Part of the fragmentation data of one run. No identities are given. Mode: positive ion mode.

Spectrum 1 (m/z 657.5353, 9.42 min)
| m/z | rel. int. |
|---|---|
| 83.0539 | 7 |
| 84.9944 | 8 |
| 95.0559 | 7 |
| 96.0481 | 7 |
| 121.0723 | 7 |
| 126.0042 | 6 |
| 145.0231 | 7 |
| 151.0504 | 10 |
| 168.0783 | 12 |
| 256.2473 | 6 |
| 262.2383 | 29 |
| 264.2507 | 10 |
| 276.2553 | 70 |
| 277.2613 | 12 |
| 280.2491 | 29 |
| 281.2551 | 7 |
| 334.3009 | 50 |
| 335.3026 | 11 |
| 339.1852 | 7 |
| 355.1763 | 14 |
| 500.4798 | 40 |
| 501.4842 | 17 |
| 514.4933 | 94 |
| 515.4978 | 49 |
| 516.4773 | 15 |
| 518.4910 | 60 |
| 519.4945 | 18 |
| 532.5084 | 100 |
| 533.5104 | 44 |
| 534.5020 | 14 |
| 536.5018 | 13 |
| 627.4208 | 8 |
| 654.4501 | 7 |
| 654.5645 | 11 |
| 655.4583 | 24 |
| 655.5715 | 7 |

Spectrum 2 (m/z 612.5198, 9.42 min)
| m/z | rel. int. |
|---|---|
| 84.9949 | 17 |
| 95.0544 | 2 |
| 109.0715 | 2 |
| 121.0749 | 3 |
| 135.0922 | 2 |
| 144.0772 | 3 |
| 177.1427 | 7 |
| 178.1469 | 2 |
| 179.0449 | 2 |
| 195.1550 | 9 |
| 239.2220 | 5 |
| 257.2335 | 5 |
| 297.1924 | 26 |
| 298.1972 | 4 |
| 299.1885 | 2 |
| 325.2015 | 3 |
| 339.1826 | 3 |
| 353.2588 | 3 |
| 354.2606 | 3 |
| 355.1801 | 5 |
| 355.2119 | 3 |
| 356.2102 | 2 |
| 356.2754 | 4 |
| 357.1955 | 49 |
| 358.1975 | 9 |
| 359.2109 | 6 |
| 360.2209 | 2 |
| 595.4293 | 2 |
| 609.4263 | 2 |
| 609.5034 | 12 |
| 610.4542 | 5 |
| 610.5096 | 8 |
| 612.5192 | 100 |

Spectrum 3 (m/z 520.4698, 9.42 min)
| m/z | rel. int. |
|---|---|
| 93.0374 | 33 |
| 95.0541 | 22 |
| 97.0679 | 30 |
| 109.0717 | 33 |
| 121.0736 | 38 |
| 123.0890 | 25 |
| 133.0760 | 33 |
| 135.0885 | 47 |
| 137.1060 | 26 |
| 147.0898 | 25 |
| 149.1065 | 22 |
| 151.1267 | 27 |
| 159.0976 | 23 |
| 163.1280 | 22 |
| 177.1421 | 28 |
| 253.0277 | 52 |
| 262.2441 | 28 |
| 280.2466 | 40 |
| 295.1028 | 22 |
| 296.3203 | 28 |
| 309.0923 | 61 |
| 365.1603 | 72 |
| 379.6560 | 23 |
| 407.2333 | 61 |
| 421.2249 | 26 |
| 457.3959 | 23 |
| 500.4778 | 100 |
| 501.4854 | 45 |
| 502.4881 | 22 |
| 503.2417 | 25 |
| 503.5058 | 25 |
| 517.3773 | 69 |
| 517.4175 | 42 |
| 518.3636 | 27 |
| 518.4406 | 23 |
| 518.4919 | 64 |

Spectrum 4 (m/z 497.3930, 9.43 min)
| m/z | rel. int. |
|---|---|
| 109.0369 | 1 |
| 181.0280 | 1 |
| 184.0514 | 1 |
| 309.0995 | 1 |
| 343.2501 | 1 |
| 365.1592 | 1 |
| 366.1603 | 1 |
| 494.5611 | 1 |
| 495.2462 | 1 |
| 495.3805 | 1 |
| 497.3920 | 100 |

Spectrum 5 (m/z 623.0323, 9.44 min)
| m/z | rel. int. |
|---|---|
| 331.9431 | 7 |
| 351.9502 | 5 |
| 393.9634 | 17 |
| 413.9695 | 9 |
| 415.9665 | 10 |
| 455.9829 | 13 |
| 457.9763 | 5 |
| 475.9891 | 15 |
| 477.9847 | 29 |
| 540.0039 | 77 |
| 541.0059 | 9 |
| 558.0149 | 25 |
| 623.0314 | 100 |

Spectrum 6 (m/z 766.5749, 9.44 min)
| m/z | rel. int. |
|---|---|
| 85.0683 | 4 |
| 86.0646 | 6 |
| 146.9569 | 18 |
| 184.0519 | 100 |
| 321.3044 | 40 |
| 322.3071 | 9 |
| 361.2641 | 20 |
| 362.2698 | 4 |
| 406.2982 | 4 |
| 561.5196 | 13 |
| 562.5269 | 6 |
| 583.5071 | 12 |
| 584.5075 | 5 |
| 625.5142 | 5 |
| 707.5011 | 48 |
| 708.5045 | 27 |
| 709.5140 | 16 |
| 766.5775 | 34 |

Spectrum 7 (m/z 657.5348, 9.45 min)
| m/z | rel. int. |
|---|---|
| 96.0481 | 7 |
| 109.0723 | 6 |
| 133.0754 | 7 |
| 256.2464 | 5 |
| 259.2298 | 7 |
| 262.2383 | 17 |
| 264.2509 | 15 |
| 276.2543 | 57 |
| 277.2580 | 12 |
| 280.2511 | 19 |
| 296.2440 | 6 |
| 334.3016 | 46 |
| 335.3003 | 9 |
| 341.1991 | 15 |
| 355.1807 | 8 |
| 399.2390 | 5 |
| 401.2231 | 10 |
| 402.2270 | 6 |
| 500.4811 | 33 |
| 501.4786 | 9 |
| 514.4932 | 86 |
| 515.4990 | 29 |
| 516.4803 | 14 |
| 518.4898 | 39 |
| 519.3668 | 6 |
| 519.4926 | 11 |
| 532.5064 | 100 |
| 533.5089 | 41 |
| 534.4864 | 15 |
| 536.5001 | 12 |
| 597.4442 | 10 |
| 639.5194 | 4 |
| 654.5225 | 6 |
| 654.5637 | 10 |
| 655.4604 | 23 |
| 655.5652 | 5 |

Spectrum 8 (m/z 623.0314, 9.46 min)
| m/z | rel. int. |
|---|---|
| 269.9215 | 5 |
| 289.9298 | 4 |
| 331.9432 | 10 |
| 351.9518 | 6 |
| 353.9455 | 4 |
| 393.9631 | 21 |
| 395.9576 | 4 |
| 413.9691 | 13 |
| 415.9651 | 11 |
| 455.9822 | 18 |
| 457.9777 | 5 |
| 475.9907 | 20 |
| 477.9854 | 33 |
| 478.9838 | 4 |
| 540.0036 | 87 |
| 541.0049 | 9 |
| 558.0145 | 31 |
| 623.0314 | 100 |

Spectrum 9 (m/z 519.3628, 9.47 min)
| m/z | rel. int. |
|---|---|
| 237.1293 | 3 |
| 280.2513 | 2 |
| 295.0995 | 3 |
| 407.2335 | 23 |
| 408.2357 | 6 |
| 409.2403 | 1 |
| 475.3337 | 1 |
| 500.4829 | 3 |
| 517.3830 | 20 |
| 517.4615 | 1 |
| 519.3622 | 100 |

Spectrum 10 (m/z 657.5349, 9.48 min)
| m/z | rel. int. |
|---|---|
| 126.0023 | 5 |
| 133.0734 | 7 |
| 140.0207 | 5 |
| 256.2507 | 8 |
| 259.2310 | 9 |
| 262.2379 | 16 |
| 263.2423 | 7 |
| 264.2534 | 12 |
| 276.2544 | 60 |
| 277.2575 | 22 |
| 280.2491 | 16 |
| 334.2997 | 47 |
| 335.3033 | 18 |
| 341.1972 | 15 |
| 357.1938 | 11 |
| 401.2325 | 7 |
| 500.4817 | 35 |
| 501.4839 | 13 |
| 514.4943 | 79 |
| 515.4996 | 33 |
| 516.4802 | 8 |
| 516.5066 | 11 |
| 518.4923 | 39 |
| 519.4988 | 9 |
| 532.5060 | 100 |
| 533.5101 | 36 |
| 534.4964 | 15 |
| 536.4999 | 7 |
| 595.4307 | 6 |
| 597.4494 | 5 |
| 639.5229 | 5 |
| 654.4664 | 6 |
| 654.5180 | 5 |
| 654.5715 | 14 |
| 655.4647 | 20 |
| 655.5432 | 6 |

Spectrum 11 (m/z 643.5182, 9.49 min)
| m/z | rel. int. |
|---|---|
| 95.0542 | 5 |
| 245.2113 | 4 |
| 262.2384 | 73 |
| 263.2410 | 16 |
| 264.2532 | 10 |
| 280.2499 | 28 |
| 281.2539 | 7 |
| 334.3011 | 5 |
| 341.1991 | 8 |
| 500.4791 | 100 |
| 501.4835 | 41 |
| 502.4904 | 15 |
| 518.4903 | 99 |
| 519.4940 | 33 |
| 520.5031 | 23 |
| 521.5075 | 5 |
| 625.5081 | 4 |
| 640.4453 | 16 |
| 640.9487 | 11 |
| 641.4446 | 14 |

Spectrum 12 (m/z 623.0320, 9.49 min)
| m/z | rel. int. |
|---|---|
| 289.9290 | 4 |
| 331.9438 | 8 |
| 351.9513 | 7 |
| 393.9640 | 16 |
| 413.9716 | 10 |
| 415.9664 | 11 |
| 455.9818 | 13 |
| 457.9777 | 5 |
| 475.9896 | 16 |
| 477.9857 | 29 |
| 540.0038 | 79 |
| 541.0068 | 9 |
| 558.0155 | 26 |
| 623.0322 | 100 |

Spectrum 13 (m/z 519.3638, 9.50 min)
| m/z | rel. int. |
|---|---|
| 237.1292 | 9 |
| 407.2341 | 17 |
| 517.3830 | 100 |
| 519.3638 | 70 |

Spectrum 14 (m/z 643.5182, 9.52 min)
| m/z | rel. int. |
|---|---|
| 95.0534 | 5 |
| 119.0582 | 4 |
| 245.2101 | 4 |
| 256.2478 | 5 |
| 262.2383 | 76 |
| 263.2420 | 14 |
| 264.2528 | 10 |
| 280.2507 | 31 |
| 281.2540 | 8 |
| 334.3003 | 6 |
| 341.1984 | 18 |
| 357.1936 | 11 |
| 500.4787 | 99 |
| 501.4832 | 40 |
| 502.4904 | 17 |
| 503.4975 | 4 |
| 518.4893 | 100 |
| 519.4940 | 36 |
| 520.5052 | 24 |
| 521.5099 | 5 |
| 640.4443 | 12 |
| 640.9494 | 9 |
| 641.4506 | 13 |

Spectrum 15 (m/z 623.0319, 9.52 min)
| m/z | rel. int. |
|---|---|
| 289.9309 | 5 |
| 331.9432 | 7 |
| 351.9511 | 7 |
| 355.1791 | 4 |
| 393.9630 | 15 |
| 395.9605 | 3 |
| 413.9720 | 10 |
| 415.9655 | 10 |
| 455.9828 | 14 |
| 457.9766 | 4 |
| 475.9875 | 15 |
| 477.9861 | 28 |
| 540.0043 | 74 |
| 541.0063 | 7 |
| 558.0137 | 25 |
| 623.0320 | 100 |

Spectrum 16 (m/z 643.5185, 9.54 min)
| m/z | rel. int. |
|---|---|
| 95.0530 | 4 |
| 256.2498 | 6 |
| 262.2389 | 72 |
| 263.2408 | 16 |
| 264.2550 | 9 |
| 280.2497 | 30 |
| 281.2527 | 5 |
| 341.1990 | 33 |
| 342.2023 | 5 |
| 500.4797 | 100 |
| 501.4823 | 35 |
| 502.4930 | 20 |
| 518.4902 | 98 |
| 519.4934 | 34 |
| 520.5045 | 23 |
| 625.5092 | 4 |
| 640.4507 | 8 |
| 640.9494 | 5 |
| 641.4479 | 8 |

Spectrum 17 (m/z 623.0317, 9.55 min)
| m/z | rel. int. |
|---|---|
| 289.9299 | 4 |
| 331.9444 | 9 |
| 351.9502 | 6 |
| 373.9563 | 4 |
| 393.9624 | 16 |
| 413.9695 | 11 |
| 415.9674 | 10 |
| 455.9819 | 15 |
| 457.9786 | 6 |
| 475.9886 | 16 |
| 477.9848 | 33 |
| 478.9820 | 4 |
| 540.0039 | 76 |
| 541.0071 | 10 |
| 558.0159 | 24 |
| 623.0322 | 100 |

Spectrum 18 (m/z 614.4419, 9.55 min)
| m/z | rel. int. |
|---|---|
| 84.9950 | 3 |
| 195.1563 | 2 |
| 297.1939 | 7 |
| 339.1815 | 3 |
| 355.1809 | 2 |
| 355.2133 | 2 |
| 357.1949 | 48 |
| 358.2003 | 10 |
| 359.2120 | 4 |
| 390.1811 | 5 |
| 502.3113 | 20 |
| 503.3173 | 8 |
| 595.4301 | 2 |
| 611.4246 | 5 |
| 611.4586 | 6 |
| 611.5077 | 2 |
| 612.4486 | 5 |
| 612.5209 | 25 |
| 614.4401 | 100 |

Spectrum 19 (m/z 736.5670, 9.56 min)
| m/z | rel. int. |
|---|---|
| 81.0349 | 5 |
| 107.0563 | 4 |
| 109.0724 | 5 |
| 119.0575 | 7 |
| 121.0744 | 7 |
| 129.0308 | 5 |
| 133.0743 | 8 |
| 137.1063 | 4 |
| 147.0930 | 5 |
| 157.0779 | 7 |
| 161.1103 | 4 |
| 182.0361 | 37 |
| 184.0521 | 59 |
| 203.1598 | 14 |
| 204.1648 | 7 |
| 269.2131 | 7 |
| 307.2885 | 11 |
| 308.2916 | 6 |
| 313.2627 | 4 |
| 361.2647 | 100 |
| 362.2671 | 19 |
| 376.2906 | 22 |
| 377.2924 | 5 |
| 432.3197 | 19 |
| 433.3213 | 6 |
| 468.2864 | 5 |
| 477.3247 | 8 |
| 611.5428 | 7 |
| 613.5636 | 6 |
| 673.4706 | 8 |
| 733.4933 | 25 |
| 733.5759 | 27 |
| 734.4958 | 20 |
| 734.5652 | 25 |

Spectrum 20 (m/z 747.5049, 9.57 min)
| m/z | rel. int. |
|---|---|
| 184.0524 | 100 |
| 185.0560 | 7 |
| 491.2592 | 5 |
| 497.3049 | 14 |
| 744.5952 | 5 |
| 747.5048 | 80 |

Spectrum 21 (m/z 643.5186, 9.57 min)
| m/z | rel. int. |
|---|---|
| 256.2489 | 5 |
| 262.2386 | 69 |
| 263.2426 | 13 |
| 264.2531 | 13 |
| 280.2500 | 31 |
| 281.2540 | 6 |
| 334.2986 | 4 |
| 500.4794 | 100 |
| 501.4827 | 42 |
| 502.4929 | 26 |
| 503.4987 | 6 |
| 518.4904 | 99 |
| 519.4926 | 37 |
| 520.5030 | 26 |
| 521.5085 | 7 |
| 640.4513 | 6 |
| 641.4407 | 15 |

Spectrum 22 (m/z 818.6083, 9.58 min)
| m/z | rel. int. |
|---|---|
| 86.0631 | 9 |
| 104.0771 | 9 |
| 132.0747 | 5 |
| 146.9570 | 27 |
| 184.0524 | 69 |
| 185.0564 | 5 |
| 613.5568 | 12 |
| 614.5634 | 8 |
| 635.5394 | 28 |
| 636.5425 | 14 |
| 747.5056 | 32 |
| 748.5091 | 17 |
| 749.5071 | 6 |
| 757.5197 | 6 |
| 759.5327 | 100 |
| 760.5375 | 43 |
| 761.5433 | 14 |
| 798.5939 | 21 |
| 799.5988 | 11 |
| 816.6027 | 62 |
| 818.6074 | 70 |

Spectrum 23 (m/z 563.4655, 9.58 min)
| m/z | rel. int. |
|---|---|
| 85.0670 | 5 |
| 93.0395 | 4 |
| 107.0546 | 5 |
| 109.0714 | 4 |
| 121.0725 | 6 |
| 123.0887 | 4 |
| 130.0596 | 13 |
| 135.0909 | 13 |
| 147.0932 | 4 |
| 149.1084 | 11 |
| 215.1623 | 13 |
| 216.1633 | 5 |
| 233.1728 | 17 |
| 282.2676 | 10 |
| 307.2156 | 18 |
| 308.2198 | 5 |
| 310.2975 | 7 |
| 313.2616 | 100 |
| 314.2647 | 17 |
| 337.1654 | 6 |
| 545.4559 | 4 |
| 561.4416 | 9 |

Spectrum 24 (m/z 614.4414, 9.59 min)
| m/z | rel. int. |
|---|---|
| 84.9952 | 7 |
| 121.0724 | 3 |
| 144.0733 | 3 |
| 149.1084 | 3 |
| 177.1400 | 5 |
| 195.1534 | 5 |
| 221.1151 | 3 |
| 239.2221 | 3 |
| 257.2273 | 3 |
| 269.1605 | 5 |
| 297.1955 | 12 |
| 298.1971 | 6 |
| 339.1813 | 5 |
| 341.2014 | 3 |
| 355.1807 | 6 |
| 355.2136 | 5 |
| 356.2148 | 4 |
| 356.2625 | 3 |
| 357.1942 | 36 |
| 358.2010 | 6 |
| 359.2216 | 7 |
| 390.1843 | 5 |
| 391.1897 | 3 |
| 502.3103 | 22 |
| 503.3135 | 9 |
| 611.4609 | 17 |
| 612.4470 | 13 |
| 612.5195 | 68 |
| 614.4409 | 100 |

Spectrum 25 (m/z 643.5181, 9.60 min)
| m/z | rel. int. |
|---|---|
| 95.0538 | 4 |
| 256.2488 | 6 |
| 262.2382 | 73 |
| 263.2417 | 14 |
| 264.2542 | 20 |
| 280.2499 | 38 |
| 281.2539 | 7 |
| 334.3024 | 4 |
| 341.1966 | 5 |
| 500.4791 | 100 |
| 501.4830 | 39 |
| 502.4926 | 26 |
| 503.4987 | 7 |
| 518.4895 | 98 |
| 519.4937 | 41 |
| 520.5039 | 26 |
| 521.5106 | 9 |
| 625.5008 | 4 |
| 641.4371 | 11 |

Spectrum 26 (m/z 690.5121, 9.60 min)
| m/z | rel. int. |
|---|---|
| 169.9721 | 2 |
| 358.3010 | 2 |
| 374.2958 | 19 |
| 375.2988 | 4 |
| 376.3085 | 2 |
| 438.2953 | 39 |
| 439.2996 | 8 |
| 440.2989 | 3 |
| 469.4004 | 2 |
| 626.5106 | 31 |
| 627.5153 | 15 |
| 628.5234 | 3 |
| 687.4835 | 6 |
| 688.4858 | 4 |
| 690.5111 | 100 |

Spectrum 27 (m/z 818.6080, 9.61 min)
| m/z | rel. int. |
|---|---|
| 86.0624 | 6 |
| 104.0767 | 12 |
| 132.0748 | 4 |
| 146.9569 | 28 |
| 184.0522 | 63 |
| 613.5549 | 14 |
| 614.5621 | 5 |
| 635.5369 | 25 |
| 636.5401 | 16 |
| 747.5051 | 4 |
| 757.5134 | 6 |
| 759.5335 | 100 |
| 760.5356 | 52 |
| 761.5395 | 13 |
| 798.5930 | 21 |
| 799.5989 | 10 |
| 815.5756 | 4 |
| 816.6028 | 69 |
| 818.6070 | 78 |

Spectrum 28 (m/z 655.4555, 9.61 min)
| m/z | rel. int. |
|---|---|
| 271.1909 | 4 |
| 276.2544 | 5 |
| 334.2990 | 5 |
| 339.1836 | 63 |
| 340.1866 | 15 |
| 341.1948 | 4 |
| 399.2071 | 83 |
| 400.2100 | 23 |
| 401.2197 | 8 |
| 514.4968 | 9 |
| 518.4896 | 4 |
| 532.5048 | 12 |
| 595.4344 | 11 |
| 596.4336 | 4 |
| 653.4968 | 86 |
| 655.4559 | 100 |

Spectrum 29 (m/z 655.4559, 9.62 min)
| m/z | rel. int. |
|---|---|
| 276.2555 | 7 |
| 334.2984 | 9 |
| 339.1836 | 46 |
| 340.1859 | 12 |
| 341.1968 | 7 |
| 371.2310 | 4 |
| 399.2076 | 61 |
| 400.2119 | 16 |
| 401.2218 | 13 |
| 500.4745 | 4 |
| 514.4980 | 15 |
| 515.4968 | 6 |
| 518.4919 | 4 |
| 532.5073 | 18 |
| 533.5114 | 4 |
| 595.4404 | 6 |
| 597.4467 | 4 |
| 653.4970 | 100 |
| 655.4547 | 63 |

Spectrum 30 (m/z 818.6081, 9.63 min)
| m/z | rel. int. |
|---|---|
| 86.0632 | 8 |
| 104.0772 | 11 |
| 132.0744 | 7 |
| 146.9563 | 23 |
| 184.0523 | 67 |
| 185.0556 | 5 |
| 613.5533 | 13 |
| 614.5567 | 7 |
| 635.5388 | 33 |
| 636.5426 | 13 |
| 757.5199 | 8 |
| 759.5336 | 100 |
| 760.5352 | 49 |
| 761.5377 | 11 |
| 798.5930 | 24 |
| 799.5942 | 10 |
| 815.5734 | 5 |
| 816.6031 | 61 |
| 818.6069 | 77 |

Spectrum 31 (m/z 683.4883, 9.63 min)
| m/z | rel. int. |
|---|---|
| 151.0513 | 6 |
| 163.0527 | 8 |
| 165.0682 | 18 |
| 177.0701 | 9 |
| 191.0866 | 6 |
| 203.0876 | 13 |
| 205.1022 | 4 |
| 273.1695 | 9 |
| 283.1574 | 12 |
| 301.1677 | 30 |
| 302.1708 | 5 |
| 333.1957 | 100 |
| 334.1983 | 23 |
| 339.1834 | 4 |
| 351.2807 | 4 |
| 399.2073 | 9 |

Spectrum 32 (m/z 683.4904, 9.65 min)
| m/z | rel. int. |
|---|---|
| 151.0511 | 7 |
| 163.0526 | 12 |
| 165.0680 | 25 |
| 175.0523 | 4 |
| 177.0701 | 9 |
| 189.0715 | 4 |
| 191.0863 | 5 |
| 203.0871 | 16 |
| 205.1050 | 6 |
| 255.1602 | 4 |
| 273.1715 | 12 |
| 283.1551 | 13 |
| 301.1680 | 36 |
| 302.1705 | 8 |
| 333.1957 | 100 |
| 334.1996 | 22 |
| 351.2806 | 4 |

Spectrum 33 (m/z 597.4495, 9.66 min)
| m/z | rel. int. |
|---|---|
| 145.0753 | 1 |
| 157.0768 | 1 |
| 158.9411 | 1 |
| 165.0680 | 2 |
| 177.0688 | 1 |
| 185.1139 | 1 |
| 277.1630 | 2 |
| 297.2081 | 2 |
| 298.2119 | 1 |
| 323.1887 | 2 |
| 325.2003 | 1 |
| 327.2178 | 1 |
| 339.1829 | 21 |
| 340.1845 | 3 |
| 341.1990 | 28 |
| 342.2034 | 7 |
| 343.2155 | 6 |
| 367.1805 | 1 |
| 457.3634 | 3 |
| 553.4609 | 2 |
| 579.4477 | 2 |
| 580.4375 | 1 |
| 581.4558 | 2 |
| 594.4274 | 3 |
| 594.4690 | 3 |
| 595.4337 | 14 |
| 597.4495 | 100 |

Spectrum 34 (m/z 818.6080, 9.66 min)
| m/z | rel. int. |
|---|---|
| 86.0636 | 7 |
| 104.0777 | 13 |
| 132.0753 | 5 |
| 146.9571 | 24 |
| 184.0520 | 65 |
| 613.5540 | 13 |
| 614.5613 | 5 |
| 635.5373 | 32 |
| 636.5416 | 13 |
| 757.5231 | 7 |
| 759.5337 | 100 |
| 760.5377 | 52 |
| 761.5415 | 10 |
| 798.5909 | 17 |
| 799.5959 | 10 |
| 815.5746 | 4 |
| 816.6004 | 53 |
| 818.6064 | 80 |

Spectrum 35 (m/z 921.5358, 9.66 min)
| m/z | rel. int. |
|---|---|
| 305.9692 | 15 |
| 583.2137 | 4 |
| 593.1971 | 6 |
| 625.2224 | 100 |
| 626.2242 | 40 |
| 627.2220 | 29 |
| 628.2230 | 14 |
| 642.2258 | 9 |
| 643.2341 | 37 |
| 644.2343 | 17 |
| 645.2295 | 16 |
| 903.5245 | 8 |
| 904.5265 | 9 |
| 905.5238 | 5 |
| 918.5376 | 6 |
| 919.5418 | 8 |
| 921.5356 | 10 |

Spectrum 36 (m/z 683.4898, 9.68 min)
| m/z | rel. int. |
|---|---|
| 151.0513 | 8 |
| 163.0518 | 13 |
| 165.0683 | 23 |
| 177.0697 | 11 |
| 191.0861 | 5 |
| 203.0882 | 14 |
| 205.1037 | 4 |
| 273.1710 | 12 |
| 283.1556 | 12 |
| 301.1676 | 33 |
| 302.1711 | 7 |
| 333.1959 | 100 |
| 334.1989 | 24 |

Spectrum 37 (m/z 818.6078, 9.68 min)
| m/z | rel. int. |
|---|---|
| 86.0634 | 7 |
| 104.0772 | 11 |
| 132.0742 | 5 |
| 146.9572 | 30 |
| 184.0529 | 70 |
| 613.5558 | 17 |
| 614.5588 | 9 |
| 635.5390 | 29 |
| 636.5424 | 17 |
| 757.5189 | 8 |
| 759.5331 | 100 |
| 760.5359 | 54 |
| 761.5402 | 11 |
| 798.5914 | 19 |
| 799.5994 | 11 |
| 816.6017 | 61 |
| 818.6088 | 80 |

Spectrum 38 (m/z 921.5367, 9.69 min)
| m/z | rel. int. |
|---|---|
| 305.9681 | 13 |
| 565.2010 | 5 |
| 583.2094 | 7 |
| 593.1978 | 9 |
| 625.2222 | 100 |
| 626.2242 | 41 |
| 627.2195 | 35 |
| 628.2201 | 11 |
| 642.2231 | 9 |
| 643.2319 | 35 |
| 644.2344 | 17 |
| 645.2311 | 14 |
| 646.2261 | 5 |
| 903.5228 | 11 |
| 904.5219 | 8 |
| 905.5178 | 5 |
| 918.5419 | 6 |
| 919.5359 | 8 |
| 921.5380 | 14 |

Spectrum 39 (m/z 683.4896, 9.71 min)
| m/z | rel. int. |
|---|---|
| 151.0505 | 9 |
| 163.0513 | 11 |
| 165.0684 | 22 |
| 177.0693 | 11 |
| 191.0860 | 6 |
| 203.0873 | 11 |
| 273.1710 | 11 |
| 283.1565 | 15 |
| 301.1674 | 30 |
| 302.1719 | 6 |
| 333.1955 | 100 |
| 334.1992 | 22 |
| 351.2794 | 4 |

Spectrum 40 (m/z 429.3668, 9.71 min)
| m/z | rel. int. |
|---|---|
| 149.0708 | 21 |
| 161.0722 | 5 |
| 163.0894 | 31 |
| 164.0906 | 4 |
| 165.0679 | 100 |
| 166.0713 | 9 |
| 173.1098 | 4 |
| 175.0887 | 6 |
| 177.0694 | 21 |
| 177.1068 | 4 |
| 187.0928 | 4 |
| 191.0864 | 18 |
| 193.0969 | 5 |
| 201.1074 | 7 |
| 203.1234 | 6 |
| 205.1050 | 16 |
| 219.1179 | 12 |
| 233.1360 | 6 |
| 261.1697 | 4 |
| 427.2043 | 6 |
| 427.3017 | 7 |
| 429.3632 | 12 |

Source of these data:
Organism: Sarcophyton glaucum
Acquired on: maXis
This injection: material: soft coral crude extract; extract: dichloromethane-methanol (1:1); strain: S. glaucum clade F; setting: KB Channel; method: C18 reverse phase, ESI positive, maXis; latitude and longitude as deposited: 7.31 N, 134.52 E
Dataset: Sarcophyton coral samples from Palau
